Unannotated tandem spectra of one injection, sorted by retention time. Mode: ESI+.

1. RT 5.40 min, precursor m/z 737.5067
[86.0983,6] [124.9918,5] [133.0895,5] [142.9594,5] [170.9970,7] [184.0677,13] [211.0375,6] [212.1078,5] [239.2229,7] [240.1158,5] [263.0623,7] [293.2057,5] [319.1043,5] [323.9738,7] [361.9832,5] [371.8491,5] [381.0219,5] [383.2534,5] [430.1879,5] [462.1559,6] [475.2435,5] [523.7838,6] [564.5099,5] [594.9800,5] [596.1090,6] [606.2881,5] [615.2753,10] [641.1174,6] [650.9382,6] [657.7429,7] [675.7669,5] [686.2183,5] [701.9424,6] [709.7960,7] [734.2463,5] [737.4991,100]

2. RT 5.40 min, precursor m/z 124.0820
[83.0602,44] [107.0601,56] [107.9694,100]

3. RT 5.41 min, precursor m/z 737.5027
[120.0808,2] [184.0652,2] [190.0228,2] [211.1131,2] [226.9473,2] [233.0894,2] [271.9449,2] [282.9933,2] [299.8910,2] [300.2939,2] [306.1387,2] [344.1704,2] [356.4092,2] [360.3066,2] [365.1306,2] [409.9317,2] [428.6959,2] [453.1901,2] [466.3478,2] [509.8796,2] [547.5652,3] [572.5791,2] [590.7996,2] [622.0422,3] [656.0290,2] [661.4609,2] [665.0529,2] [672.3541,2] [680.1053,2] [705.2684,2] [718.5422,2] [719.8098,3] [733.5610,4] [734.5597,2] [735.4915,2] [737.5035,100]

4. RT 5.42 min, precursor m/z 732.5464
[86.0960,25] [115.0705,28] [117.0894,29] [175.1300,23] [184.0700,73] [251.0477,25] [251.9295,29] [297.1240,24] [299.1300,29] [303.1357,23] [308.9304,37] [320.9996,30] [349.0144,28] [357.0375,28] [360.0914,25] [389.2036,33] [423.0415,29] [468.4499,27] [472.3737,28] [477.3562,23] [483.3626,25] [499.9891,23] [504.2911,28] [508.3159,30] [581.5654,57] [617.3956,28] [627.8018,29] [634.6303,30] [659.0668,29] [667.0040,27] [669.0066,27] [684.0467,24] [715.5139,46] [729.4003,57] [730.5394,36] [732.5469,100]

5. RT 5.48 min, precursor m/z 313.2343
[82.9493,11] [86.1043,7] [111.1165,8] [149.0601,100] [151.0309,5] [169.0340,11] [193.0735,10] [205.1282,9] [211.0833,6] [225.0620,7] [227.0560,6] [239.1688,9] [247.0825,8] [254.0810,8] [260.9929,8] [265.0516,10] [266.2618,9] [293.1736,7] [295.0060,7] [296.2198,5] [311.1575,7] [311.2229,6] [313.2347,51]

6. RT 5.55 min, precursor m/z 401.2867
[97.1038,8] [120.0778,5] [121.0971,4] [129.0743,5] [151.0483,6] [159.0083,5] [177.0961,5] [191.0709,5] [191.1110,4] [207.0125,4] [219.0143,4] [236.9495,5] [241.0576,5] [241.1479,6] [243.0129,6] [263.9677,5] [284.8788,4] [300.9430,7] [314.9185,5] [318.1813,4] [329.1916,9] [331.9317,5] [341.2050,4] [361.7523,4] [366.9971,8] [373.9712,6] [377.2448,4] [381.0445,6] [382.2644,8] [384.3384,5] [385.2231,5] [392.0276,6] [399.0785,4] [399.1359,4] [399.3155,11] [401.2891,100]

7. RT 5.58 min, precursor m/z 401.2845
[115.9620,9] [116.9703,6] [170.9708,5] [173.0812,6] [195.0281,5] [195.0973,7] [220.9656,5] [239.1598,6] [253.1983,4] [257.1391,6] [265.9466,5] [292.1060,6] [293.0083,6] [293.0414,7] [295.9796,8] [320.1471,5] [330.2589,5] [335.2158,5] [353.2340,5] [353.3244,8] [360.0994,4] [367.0022,6] [372.2310,5] [377.0043,5] [382.0061,6] [387.0132,6] [399.2583,5] [399.3122,19] [401.2891,100]

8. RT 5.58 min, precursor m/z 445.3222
[133.0868,46] [136.0144,68] [136.9326,51] [148.0576,68] [165.0857,54] [175.0221,68] [182.0807,51] [215.0216,59] [217.0657,51] [217.1974,76] [226.9435,41] [255.0897,71] [262.2278,54] [269.1082,41] [294.1094,61] [296.2404,41] [304.0871,49] [309.2768,51] [321.1414,63] [328.0284,56] [337.1047,59] [339.0258,49] [339.2257,44] [355.0567,95] [377.4119,100] [378.0128,49] [381.2755,76] [381.9073,46] [382.2239,66] [410.3350,59] [414.9237,44] [418.1304,44] [426.2681,59] [427.2707,49] [431.7178,66] [443.7046,61]

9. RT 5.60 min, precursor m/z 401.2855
[133.9686,5] [140.9981,6] [150.0832,7] [157.0623,7] [165.9464,5] [180.1342,8] [182.0269,6] [228.0088,10] [251.1472,8] [255.1500,9] [255.9459,8] [267.1271,5] [294.0507,5] [299.0889,6] [308.9482,7] [309.0594,6] [340.2219,7] [349.9971,7] [356.9905,10] [358.9927,6] [359.9472,5] [369.0176,10] [377.0022,6] [377.7577,13] [388.2475,6] [399.2427,9] [399.2950,13] [401.2879,100]

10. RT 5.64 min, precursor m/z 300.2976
[95.0862,5] [121.1033,2] [138.1381,3] [165.1568,2] [248.9401,2] [252.2693,19] [253.2732,2] [254.2848,3] [264.2703,5] [265.2693,3] [274.9805,2] [282.2234,3] [282.2787,100] [283.2822,22] [284.2883,2] [285.2928,2] [288.1415,2]

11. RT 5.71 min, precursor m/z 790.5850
[108.9997,18] [116.9171,19] [120.0828,18] [167.0405,19] [168.0344,40] [169.0224,16] [184.0746,22] [185.0784,15] [191.0760,16] [197.0152,22] [215.1588,18] [225.9611,15] [234.1834,18] [282.8889,23] [322.9595,15] [337.2902,19] [343.9055,21] [349.1862,16] [378.0517,15] [389.1618,19] [402.1631,16] [419.2007,23] [466.7670,16] [476.8637,16] [508.0188,15] [556.5369,21] [629.2600,19] [637.0629,19] [715.4461,18] [728.6799,21] [750.1953,16] [761.3671,20] [788.5950,24] [788.6534,15] [788.8397,19] [790.5941,100]

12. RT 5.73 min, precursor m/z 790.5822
[117.0839,86] [118.0931,52] [165.0651,64] [167.0392,62] [168.0361,100] [185.0710,48] [214.8793,52] [214.9884,48] [233.1768,55] [246.1295,79] [264.2642,48] [280.0968,69] [293.0194,45] [303.1716,43] [312.2483,45] [322.8521,55] [344.1707,45] [356.2249,62] [387.0026,43] [398.1360,57] [445.2177,45] [465.2265,48] [524.8860,43] [525.5057,71] [606.1722,52] [616.8480,43] [667.1659,45] [708.9730,74] [722.2736,43] [740.9600,50] [749.0524,62] [763.9771,69] [787.1694,95] [787.2171,79] [787.5916,98] [788.6833,93]

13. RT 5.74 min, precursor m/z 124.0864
[123.0930,10] [123.9613,3] [124.0368,6] [124.0871,100]

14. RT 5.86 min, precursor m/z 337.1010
[119.0910,3] [170.0384,3] [189.1093,2] [224.1384,3] [246.9501,6] [273.0186,4] [277.1099,3] [277.1758,2] [285.8934,3] [317.1403,3] [318.0794,3] [335.1539,3] [335.1962,3] [335.3042,3] [337.1042,100]

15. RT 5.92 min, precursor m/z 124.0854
[123.0514,2] [123.0680,2] [123.0946,24] [124.0375,4] [124.0869,100]

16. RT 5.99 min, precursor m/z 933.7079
[225.0833,2] [243.0901,5] [261.1018,9] [319.1962,9] [337.2050,49] [338.2076,11] [339.1915,2] [343.2238,19] [355.2158,100] [356.2195,15] [357.2195,3] [359.2082,2] [373.2271,8] [635.4569,99] [636.4590,36] [637.4611,7] [638.4467,2] [639.4459,2] [641.4744,3]

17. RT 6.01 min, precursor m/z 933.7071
[123.0816,2] [231.0981,2] [243.0967,2] [261.1020,16] [309.2464,3] [319.1586,2] [319.1952,9] [320.1993,5] [337.2075,61] [338.2141,2] [338.3558,2] [343.2227,17] [347.1433,2] [355.1648,6] [355.2148,94] [355.7032,2] [356.1723,2] [356.2226,19] [357.2155,7] [359.2086,3] [373.1742,2] [373.2288,7] [377.2046,3] [378.2256,2] [461.6874,2] [635.2725,4] [635.4554,100] [635.5740,2] [636.4614,45] [637.3816,3] [637.4264,5] [637.4623,5] [638.4370,3] [639.4511,4] [641.4863,3] [855.7141,2]

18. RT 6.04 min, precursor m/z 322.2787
[79.0520,42] [85.0269,76] [109.1025,82] [127.0345,100] [135.0913,68] [149.9860,66] [167.1781,47] [172.1331,45] [179.0687,61] [197.1567,42] [222.9076,79] [229.1291,61] [236.9854,61] [245.0576,45] [246.0719,53] [266.2064,55]

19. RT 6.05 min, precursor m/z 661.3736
[81.0700,6] [113.0961,9] [123.1114,7] [169.0008,7] [202.1240,5] [207.0133,7] [277.9200,6] [280.2918,5] [282.0081,5] [288.1450,6] [299.1449,9] [305.1657,5] [320.1695,6] [334.0854,5] [337.1229,11] [375.0014,5] [400.2095,6] [422.2042,6] [461.9545,7] [473.2061,6] [494.5455,9] [522.5136,16] [523.4619,7] [524.2895,6] [528.0038,7] [530.2671,8] [541.5211,9] [543.3759,5] [576.4363,6] [597.9277,9] [601.2971,6] [641.0179,6] [644.3382,10] [645.3403,6] [646.8856,6] [661.3732,100]

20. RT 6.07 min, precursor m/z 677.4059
[132.0892,9] [133.1105,8] [140.0437,7] [167.0688,6] [184.0678,6] [200.9513,6] [248.9273,7] [261.1621,6] [263.1418,8] [284.0665,6] [376.2071,9] [380.2004,9] [400.2227,9] [468.2484,6] [495.2445,6] [508.5060,18] [509.4941,9] [513.1654,7] [523.2882,7] [536.5312,6] [537.4207,9] [538.5081,15] [538.5456,11] [539.5212,8] [542.3768,6] [559.3369,7] [560.7833,6] [629.0557,6] [631.0154,7] [632.4207,7] [638.9993,9] [653.0901,11] [666.2620,9] [673.4236,6] [674.4852,11] [677.4091,100]

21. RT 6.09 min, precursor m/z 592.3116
[123.0257,5] [124.0749,6] [135.1148,4] [148.0611,6] [180.1007,41] [181.1046,5] [184.0903,4] [207.0942,4] [215.1498,4] [233.0847,5] [246.1109,4] [271.1112,4] [271.1450,4] [273.1674,6] [275.1676,4] [283.1436,4] [299.1158,4] [299.1383,9] [300.1537,4] [301.1544,100] [302.1067,4] [302.1574,15] [303.1647,30] [343.1624,9] [344.1841,9] [373.1344,4] [443.1754,5] [466.2377,11] [467.2389,6] [474.2256,5] [475.2255,4] [506.2592,5] [509.2299,5] [553.1578,4] [590.3904,5] [592.3164,5]

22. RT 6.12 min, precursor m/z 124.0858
[80.0478,2] [84.9584,3] [107.0631,2] [124.0876,100]

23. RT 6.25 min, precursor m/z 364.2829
[82.9376,4] [90.9735,4] [119.0157,7] [198.1871,8] [226.9536,3] [238.0319,4] [274.9687,4] [277.1789,6] [318.2844,3] [329.1078,8] [362.1856,4] [364.2816,100]

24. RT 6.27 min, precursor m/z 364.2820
[99.9897,58] [111.1148,70] [125.0251,63] [160.0975,75] [171.0822,47] [181.0422,75] [187.9892,47] [204.9338,88] [225.0199,47] [272.9914,50] [278.9860,73] [289.9553,100] [329.3017,53] [361.3499,40]

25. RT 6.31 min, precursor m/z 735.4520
[89.0594,4] [90.0647,5] [124.9988,7] [184.0734,51] [186.0814,6] [227.0631,6] [241.0898,5] [267.0998,4] [288.9380,4] [329.1521,4] [337.2788,5] [443.1628,5] [459.1942,4] [505.3551,5] [547.3317,4] [564.1498,4] [586.2458,6] [603.1163,4] [605.2338,4] [615.3929,5] [631.3885,5] [633.3803,4] [639.0646,7] [674.1513,6] [688.9656,6] [689.4807,7] [690.4545,11] [715.0280,4] [716.1895,4] [727.8719,5] [731.4963,6] [731.5760,5] [732.5488,12] [733.4656,5] [733.5528,9] [735.4470,100]

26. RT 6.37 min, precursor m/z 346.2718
[85.0638,1] [102.0887,1] [143.1290,1] [144.1469,1] [153.1269,1] [178.8966,1] [227.1893,1] [237.1314,1] [272.8513,1] [335.0068,1] [344.1300,1] [346.2709,100]

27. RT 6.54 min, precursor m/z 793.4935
[105.0658,4] [117.0897,3] [136.9309,3] [140.0653,3] [177.1097,3] [184.0742,6] [215.0157,4] [301.7000,4] [308.1156,4] [325.1380,3] [332.2428,4] [339.2798,3] [357.9408,5] [372.1912,4] [375.2334,3] [405.2769,3] [479.2226,4] [496.2151,4] [520.5063,3] [522.9423,4] [538.5213,13] [567.2928,4] [573.3681,4] [629.1777,6] [644.1874,3] [734.4525,4] [747.4930,5] [748.3179,5] [748.5076,6] [774.4073,4] [777.0350,3] [789.4128,3] [789.5693,8] [790.5380,4] [791.5950,4] [793.4921,100]

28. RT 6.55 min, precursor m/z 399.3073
[84.0799,7] [91.0559,8] [161.0931,5] [163.0189,7] [222.9465,7] [232.0056,7] [265.9879,7] [269.9247,9] [281.1723,6] [289.9891,5] [299.0049,7] [310.3248,15] [311.8823,7] [313.2233,7] [319.2072,8] [329.1882,8] [341.2568,6] [341.2766,6] [358.2144,8] [367.1681,7] [374.2081,6] [386.2967,8] [397.3924,7] [399.3100,100]

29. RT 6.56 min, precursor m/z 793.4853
[168.0048,6] [169.0404,7] [213.1621,5] [259.1782,5] [260.0534,8] [262.1701,6] [264.2603,6] [270.3200,12] [327.1852,5] [345.1958,6] [383.1780,7] [404.0937,6] [445.2243,5] [456.1539,7] [460.2051,6] [463.2252,6] [523.2422,5] [532.1356,6] [536.5448,6] [538.5154,16] [593.2817,8] [630.1773,5] [665.1754,5] [689.1913,5] [690.4568,5] [701.4789,7] [708.0709,5] [729.4177,5] [747.4874,14] [748.4910,5] [758.3531,6] [788.2539,5] [789.5383,9] [790.5711,9] [790.6057,9] [793.4885,100]

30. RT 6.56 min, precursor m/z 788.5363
[87.0439,29] [145.0858,9] [168.0350,12] [183.9355,5] [184.0196,7] [184.0737,100] [185.0786,25] [194.9963,6] [203.1255,7] [264.2364,5] [290.2108,5] [294.2817,6] [318.9274,6] [337.2825,11] [354.1787,6] [357.1967,10] [361.2855,7] [365.1993,9] [419.2003,6] [451.2291,6] [506.4485,6] [524.4719,8] [524.5028,8] [577.5844,9] [593.3899,10] [601.3322,6] [602.2729,6] [652.0518,5] [692.1262,6] [720.0242,7] [725.5552,6] [736.3649,6] [743.3018,5] [748.5334,7] [786.5933,7] [788.5432,19]

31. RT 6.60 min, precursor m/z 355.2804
[114.0917,5] [115.0411,5] [125.0311,3] [135.1139,3] [167.1790,4] [184.0756,7] [187.1018,4] [200.0783,6] [230.1341,5] [243.9969,6] [264.2621,5] [313.2895,3] [331.2996,18] [349.3091,4] [355.2810,100]

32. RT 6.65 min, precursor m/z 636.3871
[89.0575,8] [97.1002,6] [107.9603,8] [130.0643,8] [158.0318,6] [207.0761,7] [224.0913,5] [227.9881,5] [237.1148,6] [255.1060,5] [261.0452,6] [263.0591,5] [264.2632,13] [275.0863,14] [278.8985,6] [308.2271,5] [322.2533,6] [325.1158,10] [334.1339,5] [337.0518,5] [337.1045,100] [337.1895,7] [337.2196,6] [338.1035,26] [339.1173,11] [430.1698,5] [439.0269,5] [483.1857,6] [494.4887,6] [524.2830,9] [547.1314,5] [569.7997,8] [605.1461,8] [633.4173,5] [634.1652,5] [634.3927,5]

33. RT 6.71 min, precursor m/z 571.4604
[83.0395,15] [89.0608,24] [115.0815,14] [133.0843,43] [161.0123,15] [162.9966,12] [164.0089,22] [177.1125,14] [187.0796,21] [221.1366,12] [254.8999,11] [274.9391,14] [280.9895,16] [289.0369,15] [301.1661,16] [301.2119,14] [313.2736,19] [322.1902,11] [337.1850,12] [363.8938,24] [371.2281,100] [372.2328,30] [377.2651,14] [388.9831,22] [401.2757,14] [406.7143,13] [448.2297,14] [483.2459,18] [523.2169,14] [553.4427,43] [554.4464,43] [557.3317,11] [568.3010,15] [568.5757,16] [569.8258,17] [571.4558,75]

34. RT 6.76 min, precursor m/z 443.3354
[90.9771,2] [115.0758,2] [155.0065,2] [156.0100,2] [162.1396,2] [162.9454,2] [166.0985,2] [182.1263,2] [188.0320,1] [193.1882,2] [211.7967,2] [215.0953,2] [219.1010,2] [279.1740,3] [310.2686,1] [317.2321,2] [325.3954,1] [335.1678,4] [337.2061,1] [337.2589,2] [338.1969,2] [338.3020,2] [342.3047,2] [377.2634,27] [377.3575,1] [378.2667,5] [381.1884,3] [399.1802,3] [399.2418,1] [407.3405,1] [409.2041,1] [424.1881,2] [440.2750,2] [441.1987,2] [441.3754,2] [443.3344,100]

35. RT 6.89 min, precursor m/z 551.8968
[81.0308,48] [117.0926,100] [138.0710,22] [160.9490,21] [168.0374,21] [175.1310,18] [186.0764,30] [186.1179,28] [215.1461,21] [220.9851,21] [223.0918,18] [233.0250,19] [256.2088,21] [264.2710,21] [285.1829,21] [291.2085,27] [295.1484,20] [298.9450,21] [319.1947,28] [320.2473,30] [342.3044,22] [342.3298,30] [344.9243,19] [369.3312,34] [395.2916,20] [411.0417,20] [421.2927,18] [423.0370,19] [461.1945,21] [506.5762,26] [530.0291,19] [541.5132,32] [543.3895,21] [548.2903,18] [549.3034,21]

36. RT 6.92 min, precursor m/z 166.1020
[102.9719,5] [114.0929,9] [123.0910,20] [124.0868,100] [143.9948,7] [148.0829,7] [149.0937,8]

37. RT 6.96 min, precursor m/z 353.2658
[87.9757,9] [89.0409,5] [95.0160,9] [99.0629,9] [125.0701,9] [155.1085,6] [167.1423,11] [184.0809,9] [212.8753,9] [221.1174,5] [255.1190,6] [295.1746,5] [308.3349,6] [333.3072,9] [334.9807,9] [335.1360,5] [337.2265,8] [337.6640,11] [351.2902,9] [353.2664,100]

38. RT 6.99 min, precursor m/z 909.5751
[87.0453,6] [183.0638,11] [227.1824,6] [234.8784,6] [235.0843,9] [267.0099,7] [299.1892,6] [303.1891,6] [342.2886,5] [357.0594,6] [358.1935,8] [394.9714,8] [436.7550,5] [437.1912,6] [464.2346,7] [478.2084,8] [481.1942,6] [498.2065,6] [575.1594,6] [582.3026,6] [632.8373,9] [654.0887,7] [699.3491,6] [763.4835,6] [816.5138,11] [825.5834,8] [835.8356,6] [844.6446,6] [863.5627,26] [870.5451,6] [902.8107,6] [905.6350,32] [906.6291,14] [907.4727,6] [907.5583,6] [909.5772,100]

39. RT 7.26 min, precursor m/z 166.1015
[82.0650,7] [84.0634,13] [84.9604,16] [108.0612,8] [124.0523,7] [124.0859,100] [125.0774,22] [125.0978,11] [137.0685,8] [148.0852,9] [150.0671,8]

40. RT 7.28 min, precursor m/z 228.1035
[90.9758,4] [95.0635,4] [108.0384,2] [108.0565,8] [109.0394,2] [119.0597,2] [125.0549,1] [126.0700,3] [136.0334,2] [136.0858,7] [137.0965,2] [147.0440,1] [152.9744,1] [154.0984,10] [155.1009,1] [158.9662,1] [164.1180,15] [170.0712,5] [171.0859,3] [175.9958,2] [180.1049,2] [181.8389,1] [182.1291,44] [183.1315,4] [184.1296,2] [184.9253,4] [186.9560,2] [196.0916,1] [198.1058,13] [200.0785,3] [200.1013,2] [214.0887,5] [214.1514,2] [228.1044,100]

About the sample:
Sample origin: Homo sapiens
Acquired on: impact
Time: day 24
Extract: ethanol-water (9:1)
Material: feces
Method: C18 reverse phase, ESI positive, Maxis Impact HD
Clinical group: healthy
Study: Malawi Legume Study
